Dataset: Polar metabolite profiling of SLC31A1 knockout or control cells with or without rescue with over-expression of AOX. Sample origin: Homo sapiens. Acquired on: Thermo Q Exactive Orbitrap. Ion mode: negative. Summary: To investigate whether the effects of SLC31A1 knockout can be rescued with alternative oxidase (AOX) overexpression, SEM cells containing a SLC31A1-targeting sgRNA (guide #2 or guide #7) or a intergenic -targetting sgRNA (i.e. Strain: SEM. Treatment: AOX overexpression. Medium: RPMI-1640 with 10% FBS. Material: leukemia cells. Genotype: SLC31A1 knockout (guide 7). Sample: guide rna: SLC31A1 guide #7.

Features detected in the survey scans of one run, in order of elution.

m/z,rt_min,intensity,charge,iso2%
142.015,10.92,1.0e5,-,-
570.074,10.92,1.0e5,-,-
101.061,10.92,8.2e4,-,-
268.039,10.92,7.7e4,-,-
140.035,10.92,7.4e4,-,-
335.074,10.94,9.2e5,1,-
99.009,10.94,9.1e5,-,-
87.009,10.94,6.6e5,-,-
241.012,10.94,2.9e5,-,-
319.044,10.94,2.4e5,-,-
201.052,10.94,1.2e5,-,-
112.012,10.94,9.7e4,-,-
310.050,10.94,9.4e4,-,-
135.040,10.94,9.3e4,-,-
198.060,10.94,9.0e4,-,-
129.092,10.94,8.8e4,-,-
139.004,10.94,8.7e4,-,-
177.041,10.94,8.6e4,-,-
142.051,10.94,7.6e4,-,-
355.053,10.96,7.9e4,-,-
379.089,10.97,3.4e5,1,-
185.987,10.97,8.4e4,-,-
521.059,10.97,7.4e4,-,-
173.082,10.97,6.7e4,-,-
281.052,10.99,3.1e5,-,-
451.074,10.99,7.4e5,1,-
505.084,10.99,2.0e5,-,-
168.991,10.99,7.6e4,-,-
134.025,10.99,7.4e4,-,-
263.041,11.01,2.9e5,1,-
135.025,11.02,5.3e5,-,-
357.047,11.02,1.8e5,-,-
137.025,11.02,1.5e5,-,-
154.995,11.02,1.2e5,-,-
271.047,11.02,7.2e4,-,-
519.100,11.02,7.1e4,-,-
417.069,11.05,1.4e5,-,-
351.058,11.05,1.3e5,-,-
201.004,11.05,1.1e5,-,-
206.031,11.05,1.0e5,-,-
129.031,11.05,9.3e4,-,-
421.042,11.05,8.1e4,-,-
391.033,11.07,7.7e5,-,-
99.009,11.07,7.2e5,-,-
135.025,11.07,4.3e5,-,-
108.004,11.07,3.1e5,-,-
381.049,11.07,2.9e5,-,-
71.014,11.07,2.6e5,-,-
303.017,11.07,2.4e5,-,-
390.037,11.07,2.0e5,-,-
257.982,11.07,1.9e5,-,-
153.991,11.07,1.6e5,-,-
295.031,11.07,1.3e5,-,-
221.031,11.07,1.3e5,-,-
373.041,11.07,9.1e4,-,-
154.048,11.07,8.8e4,-,-
151.052,11.07,8.4e4,-,-
435.115,11.07,8.2e4,-,-
130.015,11.07,7.3e4,-,-
303.084,11.09,3.0e5,1,-
343.032,11.10,3.9e5,1,-
433.063,11.10,2.1e5,-,-
479.105,11.10,1.7e5,-,-
557.083,11.10,1.6e5,1,-
127.999,11.10,1.4e5,-,-
112.999,11.10,1.3e5,-,-
285.073,11.10,1.0e5,-,-
161.026,11.10,8.3e4,-,-
159.030,11.10,6.7e4,-,-
334.011,11.12,1.4e6,-,-
149.009,11.12,8.4e5,-,-
246.991,11.12,5.4e5,1,-
291.017,11.12,3.1e5,-,-
263.022,11.12,3.0e5,1,-
72.993,11.12,2.9e5,-,-
184.986,11.12,2.9e5,-,-
365.018,11.12,1.8e5,-,-
368.978,11.12,1.6e5,-,-
119.003,11.12,1.2e5,-,-
245.994,11.12,1.2e5,-,-
239.004,11.12,9.6e4,-,-
84.009,11.12,9.0e4,-,-
280.961,11.12,8.2e4,-,-
404.029,11.12,8.1e4,-,-
143.035,11.12,7.6e4,-,-
419.085,11.12,6.8e4,-,-
235.046,11.15,2.1e5,-,-
135.056,11.15,2.0e5,-,-
154.996,11.15,1.4e5,-,-
152.036,11.15,8.6e4,-,-
135.044,11.15,7.7e4,-,-
174.041,11.15,6.9e4,-,-
231.052,11.17,8.4e4,-,-
319.068,11.17,7.6e4,-,-
189.022,11.17,7.2e4,-,-
100.986,11.17,7.1e4,-,-
610.037,11.17,7.1e4,-,-
395.064,11.17,6.7e4,-,-
402.012,11.19,1.2e6,-,-
265.057,11.20,3.0e5,-,-
140.035,11.20,6.7e4,-,-
99.009,11.22,8.0e5,-,-
197.997,11.22,2.7e5,-,-
365.037,11.22,2.2e5,-,-
403.015,11.22,1.3e5,-,-
291.053,11.22,1.3e5,-,-
168.981,11.22,1.2e5,-,-
198.061,11.22,1.1e5,-,-
185.082,11.22,1.0e5,-,-
264.073,11.22,8.7e4,-,-
157.051,11.22,8.5e4,-,-
185.112,11.22,8.3e4,-,-
541.086,11.22,7.9e4,1,-
118.030,11.22,7.8e4,-,-
149.046,11.22,7.7e4,-,-
170.010,11.22,7.3e4,-,-
187.098,11.22,7.1e4,-,-
525.054,11.22,7.1e4,-,-
483.044,11.24,3.5e5,1,-
241.036,11.24,1.1e5,-,-
117.019,11.25,7.4e5,-,-
197.994,11.25,2.3e5,-,-
78.959,11.25,1.4e5,-,-
101.061,11.25,1.0e5,-,-
135.945,11.25,9.5e4,-,-
495.044,11.25,8.9e4,-,-
112.012,11.25,7.1e4,-,-
285.026,11.27,6.2e5,1,-
482.048,11.27,1.0e5,-,-
249.062,11.28,7.9e4,-,-
193.036,11.30,4.3e5,-,-
439.034,11.30,2.0e5,-,-
477.070,11.30,1.6e5,-,-
157.087,11.30,1.3e5,-,-
237.025,11.30,1.2e5,-,-
426.070,11.30,1.0e5,-,-
744.088,11.30,8.5e4,-,-
390.982,11.30,7.1e4,-,-
424.043,11.32,6.6e5,-,-
337.023,11.32,3.3e5,-,-
417.052,11.32,2.0e5,-,-
336.026,11.32,9.5e4,-,-
371.539,11.32,9.4e4,-,-
485.060,11.33,3.1e5,1,-
336.058,11.33,2.4e5,-,-
245.031,11.33,2.3e5,-,-
295.068,11.33,2.3e5,1,-
158.010,11.33,9.8e4,-,-
179.020,11.33,9.8e4,-,-
441.069,11.33,9.4e4,-,-
440.999,11.33,8.1e4,-,-
165.032,11.33,7.1e4,-,-
439.054,11.33,6.9e4,-,-
99.020,11.33,6.6e4,-,-
409.100,11.35,1.4e6,-,-
381.049,11.35,7.7e5,1,-
100.988,11.35,6.9e5,-,-
426.042,11.35,3.4e5,-,-
88.985,11.35,3.1e5,-,-
301.021,11.35,2.8e5,1,-
304.000,11.35,2.6e5,-,-
380.052,11.35,2.1e5,-,-
365.018,11.35,2.1e5,-,-
381.079,11.35,1.5e5,-,-
338.967,11.35,1.5e5,1,-
497.059,11.35,1.1e5,-,-
484.063,11.35,1.0e5,-,-
247.008,11.35,9.8e4,-,-
165.050,11.35,9.0e4,-,-
439.074,11.35,8.8e4,-,-
426.058,11.38,4.8e5,-,-
197.978,11.38,2.6e5,-,-
153.990,11.38,1.9e5,-,-
245.011,11.38,1.9e5,-,-
155.035,11.38,1.7e5,-,-
443.014,11.38,1.0e5,-,-
157.014,11.38,9.1e4,-,-
259.023,11.38,9.0e4,-,-
273.062,11.38,8.7e4,-,-
250.950,11.38,8.0e4,-,-
304.996,11.40,8.3e5,-,-
362.085,11.40,4.8e5,1,2
306.016,11.40,9.5e5,-,-
87.009,11.40,8.9e5,-,-
441.051,11.40,4.2e5,-,-
263.022,11.40,3.8e5,1,83
345.059,11.40,3.6e5,1,-
132.995,11.40,3.5e5,-,-
322.971,11.40,3.1e5,1,-
340.983,11.40,2.8e5,1,-
410.103,11.40,2.5e5,1,-
410.991,11.40,2.1e5,-,-
215.056,11.40,2.1e5,-,-
418.960,11.40,1.7e5,1,-
186.965,11.40,1.3e5,-,-
320.995,11.40,1.3e5,1,-
262.025,11.40,1.0e5,-,-
323.007,11.40,1.0e5,-,-
375.058,11.40,1.0e5,-,-
201.052,11.40,9.8e4,-,-
